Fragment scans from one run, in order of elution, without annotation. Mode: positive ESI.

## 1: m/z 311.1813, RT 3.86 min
{"mz": [93.0714,119.0499,139.0737,151.1143,165.0849,214.0420,222.0255,257.0697,303.0518,311.1841],
 "intensity": [128,97,121,148,110,131,103,100,183,1000]}

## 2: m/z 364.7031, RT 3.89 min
{"mz": [86.0965,98.0581,136.0739,145.0591,167.0819,242.1124,281.1016,323.1736,354.1718,363.1726],
 "intensity": [1000,138,168,130,181,149,98,101,98,96]}

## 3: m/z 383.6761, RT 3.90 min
{"mz": [313.1383,354.6721,360.6737,368.6698,369.1729,369.6801,374.6696,375.1744,376.6779,383.6764],
 "intensity": [18,22,19,51,23,40,125,50,16,1000]}

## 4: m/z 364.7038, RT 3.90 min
{"mz": [86.0958,136.0707,195.1198,224.1029,227.1571,323.1797,332.1684,340.1630,347.1968,354.1684],
 "intensity": [1000,135,91,104,108,142,111,108,86,122]}

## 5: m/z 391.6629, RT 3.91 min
{"mz": [109.1056,130.0644,232.1783,244.1238,257.1157,278.0872,369.1564,382.6576,383.1644,391.6600],
 "intensity": [62,159,61,70,83,78,151,83,122,1000]}

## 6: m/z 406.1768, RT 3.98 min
{"mz": [85.0274,165.0887,260.1524,273.1454,282.1521,353.1975,363.1761,381.2047,397.1697,397.6735],
 "intensity": [172,1000,142,298,255,220,213,138,397,177]}

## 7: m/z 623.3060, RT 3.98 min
{"mz": [123.1155,169.1226,183.1055,189.0538,207.0642,319.2323,381.2175,441.2688,459.2281,459.2752],
 "intensity": [269,214,248,239,338,226,248,431,209,1000]}

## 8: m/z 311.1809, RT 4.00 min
{"mz": [82.0676,135.0790,202.0394,217.1008,236.1083,257.0658,266.0870,290.0713,297.1008,311.1817],
 "intensity": [119,138,96,96,83,122,125,93,87,1000]}

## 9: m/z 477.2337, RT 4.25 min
{"mz": [127.0380,147.1157,165.1265,229.1420,230.1471,319.1547,337.1656,338.1638,355.1763,373.1838],
 "intensity": [193,362,392,1000,158,197,505,154,491,495]}

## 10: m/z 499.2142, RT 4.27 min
{"mz": [85.0278,147.0789,220.1807,266.2316,299.1231,353.1576,395.1629,413.1781,414.1838,499.2146],
 "intensity": [46,37,39,41,51,63,56,659,144,1000]}

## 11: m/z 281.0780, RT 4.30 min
{"mz": [133.0855,145.0741,163.1483,220.9560,228.0990,233.9889,248.8963,262.9923,270.9297,281.0816],
 "intensity": [147,103,132,127,152,127,137,152,113,1000]}

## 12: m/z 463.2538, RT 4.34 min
{"mz": [127.0378,161.1314,179.1419,197.1524,305.1735,323.1848,324.1900,341.1956,342.1984,359.2053],
 "intensity": [163,176,258,94,260,550,93,1000,191,152]}

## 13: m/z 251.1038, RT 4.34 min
{"mz": [119.0843,161.0135,161.1322,177.0050,178.0741,199.0811,208.0872,209.0833,217.0915,251.1021],
 "intensity": [99,137,169,137,109,581,1000,96,295,356]}

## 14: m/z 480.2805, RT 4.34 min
{"mz": [127.0383,161.1327,179.1435,285.1369,305.1743,313.1367,323.1836,341.1947,359.2066,399.1978],
 "intensity": [133,195,215,151,157,135,437,1000,216,343]}

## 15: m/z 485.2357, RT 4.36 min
{"mz": [339.1806,381.1860,399.1980,400.2041,485.2345],
 "intensity": [27,43,591,138,1000]}

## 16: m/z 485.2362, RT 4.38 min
{"mz": [107.0848,177.0533,193.0575,313.1253,325.1938,381.1958,399.1967,400.1821,400.2045,485.2355],
 "intensity": [76,69,64,72,69,69,623,74,89,1000]}

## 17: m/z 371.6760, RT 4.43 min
{"mz": [271.0601,286.0788,327.6537,340.6607,342.0714,349.6590,350.1628,360.0771,362.6815,371.6758],
 "intensity": [36,56,63,53,34,103,54,54,61,1000]}

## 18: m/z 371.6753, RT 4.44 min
{"mz": [327.1599,328.1526,335.6681,340.6556,341.1601,349.6655,350.1633,353.6706,362.6741,371.6767],
 "intensity": [30,19,27,73,27,108,33,21,37,1000]}

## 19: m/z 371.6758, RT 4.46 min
{"mz": [175.0346,177.0471,327.1521,328.1555,338.8632,346.0891,347.0453,349.6580,350.1670,371.6764],
 "intensity": [29,27,41,48,28,29,24,57,26,1000]}

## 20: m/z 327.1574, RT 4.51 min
{"mz": [203.0380,234.8334,239.0692,241.0513,243.0592,255.0674,271.0649,271.0993,293.0088,297.1124],
 "intensity": [353,171,471,246,171,353,203,1000,166,449]}

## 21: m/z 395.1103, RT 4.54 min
{"mz": [109.0992,173.0284,197.1530,276.1116,317.9381,336.9073,349.0573,366.7786,386.2110,389.1721],
 "intensity": [857,714,775,694,653,796,898,735,837,1000]}

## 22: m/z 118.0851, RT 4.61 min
{"mz": [105.5183,118.0860],
 "intensity": [119,1000]}

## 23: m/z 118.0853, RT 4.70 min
{"mz": [118.0855],
 "intensity": [1000]}

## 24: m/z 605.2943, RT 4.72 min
{"mz": [183.1143,197.0961,207.0993,228.1865,343.2245,419.2081,424.2504,447.2359,448.2423,545.2673],
 "intensity": [114,118,156,358,160,191,133,1000,258,160]}

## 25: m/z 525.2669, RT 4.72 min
{"mz": [121.0897,133.0976,175.1502,191.0197,259.2034,277.2151,278.1918,281.0701,445.2528,495.1578],
 "intensity": [103,261,127,121,222,1000,97,86,81,86]}

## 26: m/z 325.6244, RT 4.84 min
{"mz": [165.0733,213.0514,239.0409,239.0731,241.0511,248.0809,259.0961,271.0979,272.0957,297.1009],
 "intensity": [382,652,405,573,1000,382,382,753,382,494]}

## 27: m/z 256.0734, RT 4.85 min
{"mz": [121.9460,137.0203,174.0163,193.0467,195.1419,195.2121,212.0279,218.0347,229.0490,242.0601],
 "intensity": [200,224,230,364,424,218,194,1000,309,358]}

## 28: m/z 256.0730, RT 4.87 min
{"mz": [140.0140,189.0444,201.0636,213.0439,218.0365,226.0435,229.0477,234.9447,252.9495,253.9411],
 "intensity": [486,339,349,514,908,477,991,1000,725,376]}

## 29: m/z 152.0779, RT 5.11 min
{"mz": [93.0687,98.9863,103.9930,109.0149,129.0602,134.0618,135.1023,138.0678,141.0724,150.0728],
 "intensity": [689,362,448,293,552,776,828,362,448,1000]}

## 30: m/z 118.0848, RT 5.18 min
{"mz": [78.9825,100.9531,118.0855],
 "intensity": [65,102,1000]}

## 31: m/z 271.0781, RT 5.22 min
{"mz": [206.0184,213.0256,224.0402,233.0412,242.0445,251.0392,251.2120,252.0610,253.0356,260.0767],
 "intensity": [280,237,382,1000,652,971,222,604,222,266]}

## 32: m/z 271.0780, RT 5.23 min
{"mz": [213.0249,233.0096,233.0400,236.0161,241.0422,242.0408,248.0667,251.0404,252.0580,260.0701],
 "intensity": [297,232,1000,279,217,373,283,906,819,239]}

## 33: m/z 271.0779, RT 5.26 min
{"mz": [151.0408,224.0337,226.0289,227.0313,242.0313,251.0377,256.2668,259.8092,260.0692,269.0752],
 "intensity": [374,617,505,365,561,1000,411,430,748,645]}

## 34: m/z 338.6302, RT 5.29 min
{"mz": [140.0012,220.0928,234.0920,243.0952,281.0766,282.0901,285.0763,299.0889,313.0694,337.1017],
 "intensity": [295,306,411,568,336,246,510,253,583,1000]}

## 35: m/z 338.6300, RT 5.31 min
{"mz": [134.9970,176.0259,229.0942,234.0852,243.0964,247.1194,282.0865,299.0867,313.0683,337.1029],
 "intensity": [128,115,107,184,101,122,130,97,117,1000]}

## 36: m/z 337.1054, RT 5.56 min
{"mz": [125.0171,187.0927,203.0234,203.0783,229.0876,293.9205,303.9569,309.9004,323.3931,337.1007],
 "intensity": [115,73,71,83,85,76,80,103,76,1000]}

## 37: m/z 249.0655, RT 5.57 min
{"mz": [188.0240,197.0248,206.0317,212.0574,226.0421,229.0257,230.0398,235.0539,238.0611,244.0038],
 "intensity": [476,791,323,395,557,581,427,1000,573,339]}

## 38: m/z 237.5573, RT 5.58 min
{"mz": [105.0338,183.0372,197.0251,214.9356,220.0257,226.0555,228.0483,230.0424,235.0494,236.0486],
 "intensity": [380,446,620,348,543,717,489,1000,783,337]}

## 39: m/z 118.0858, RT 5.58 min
{"mz": [117.0688,117.9599,118.0552,118.0863,118.1232],
 "intensity": [62,86,38,1000,135]}

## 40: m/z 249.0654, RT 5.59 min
{"mz": [189.0059,197.0324,201.0294,226.0504,229.0246,230.0439,235.0516,238.0279,238.0596,249.0681],
 "intensity": [333,528,472,1000,676,370,417,537,843,463]}

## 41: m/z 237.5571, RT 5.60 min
{"mz": [175.0908,196.9996,197.0287,206.0343,209.9408,210.0305,219.0433,226.0447,230.0478,235.0531],
 "intensity": [168,183,553,303,154,264,1000,447,356,356]}

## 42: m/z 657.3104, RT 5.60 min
{"mz": [187.1008,227.0847,245.1395,355.1320,359.1105,381.0893,397.0858,413.1795,453.2157,657.3090],
 "intensity": [34,33,92,39,64,41,32,195,78,1000]}

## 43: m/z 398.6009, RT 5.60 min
{"mz": [298.0858,315.0843,343.0827,359.1113,372.0654,386.0325,387.0881,388.0929,389.0808,397.0865],
 "intensity": [227,285,419,337,344,203,1000,206,151,491]}

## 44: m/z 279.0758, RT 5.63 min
{"mz": [184.0204,241.0327,250.0419,255.0578,259.0247,260.0562,265.0654,266.0490,267.1209,268.0702],
 "intensity": [510,735,837,439,541,929,469,490,449,1000]}

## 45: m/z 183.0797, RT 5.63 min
{"mz": [105.0311,113.9645,121.0738,141.9620,161.0352,163.9663,169.9721,170.0435,178.9972,183.0770],
 "intensity": [636,83,96,114,194,102,99,89,142,1000]}

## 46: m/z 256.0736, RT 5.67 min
{"mz": [145.0650,213.0374,214.9174,218.0382,227.0709,229.0518,234.9413,242.9433,245.1487,252.9486],
 "intensity": [426,415,468,383,670,1000,415,330,340,649]}

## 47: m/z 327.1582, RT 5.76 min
{"mz": [239.0718,240.0757,241.0450,259.0988,260.9232,261.1282,271.0913,285.1117,297.1144,327.1545],
 "intensity": [232,121,93,104,111,79,267,306,188,1000]}

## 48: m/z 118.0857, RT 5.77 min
{"mz": [98.9709,118.0846],
 "intensity": [49,1000]}

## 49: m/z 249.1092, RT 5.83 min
{"mz": [134.0506,135.0763,151.9781,170.9626,180.0159,182.0466,184.9742,202.0963,205.9311,249.1067],
 "intensity": [70,72,50,52,68,50,56,63,63,1000]}

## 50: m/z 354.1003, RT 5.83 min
{"mz": [125.0122,145.0623,204.0944,239.0630,302.0737,329.0854,330.1144,331.0722,349.0720,354.1006],
 "intensity": [89,73,137,104,67,72,77,83,99,1000]}

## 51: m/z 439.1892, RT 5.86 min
{"mz": [149.0212,156.0374,200.0466,228.0519,277.1421,311.0638,317.1745,358.1640,358.6668,439.1881],
 "intensity": [86,133,139,116,191,92,101,448,170,1000]}

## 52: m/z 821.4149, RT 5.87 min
{"mz": [125.0547,145.0483,243.1978,335.2590,430.0766,497.3076,533.7535,700.2879,726.3571,821.4144],
 "intensity": [105,168,121,432,102,232,105,111,108,1000]}

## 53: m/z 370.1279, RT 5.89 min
{"mz": [214.9646,216.0563,230.9313,244.0561,248.9444,272.0571,273.0635,274.0710,309.9345,370.1285],
 "intensity": [78,88,129,258,104,376,93,306,116,1000]}

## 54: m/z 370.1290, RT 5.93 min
{"mz": [240.9232,244.0636,272.0569,273.0647,274.0728,303.9005,329.8798,343.0925,344.0870,370.1284],
 "intensity": [42,131,240,144,97,42,46,56,42,1000]}

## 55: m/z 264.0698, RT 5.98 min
{"mz": [203.0284,211.0049,217.0349,226.0311,234.0428,235.0347,241.0524,244.0314,245.0530,253.0669],
 "intensity": [464,309,354,1000,542,431,348,685,309,470]}

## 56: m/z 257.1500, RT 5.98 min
{"mz": [201.0585,217.0860,226.0313,227.0680,229.0479,234.0426,234.9380,252.9509,253.0637,257.1512],
 "intensity": [123,117,185,97,258,153,129,244,133,1000]}

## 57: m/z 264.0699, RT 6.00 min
{"mz": [209.8675,211.0151,226.0320,227.0336,231.1560,235.0377,241.0517,244.0339,245.0381,253.0674],
 "intensity": [275,225,581,300,256,381,1000,213,419,781]}

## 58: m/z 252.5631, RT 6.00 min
{"mz": [162.0602,212.0387,226.0313,227.0293,228.2615,230.0262,234.0458,235.0361,241.0553,250.0607],
 "intensity": [207,197,1000,263,207,202,354,495,550,550]}

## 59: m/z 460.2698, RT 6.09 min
{"mz": [107.0822,119.0852,120.0854,129.0533,135.0793,281.1394,415.2076,416.2137,428.7119,460.2670],
 "intensity": [71,1000,149,161,369,141,798,216,77,518]}

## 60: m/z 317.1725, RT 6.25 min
{"mz": [149.0629,195.1369,221.0173,272.8892,281.9456,294.9944,299.9471,304.1289,314.9325,317.1717],
 "intensity": [164,23,29,28,38,24,27,26,45,1000]}

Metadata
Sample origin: Citrus sinensis
Instrument: maXis 4G
Preparation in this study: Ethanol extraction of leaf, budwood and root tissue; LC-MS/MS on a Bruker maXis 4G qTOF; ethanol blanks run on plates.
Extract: ethanol
Material: Leaf
Strain: Valencia scion
Setting: orchard grove
Disease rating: 3.5
Genotype: rootstock Swingle
Study: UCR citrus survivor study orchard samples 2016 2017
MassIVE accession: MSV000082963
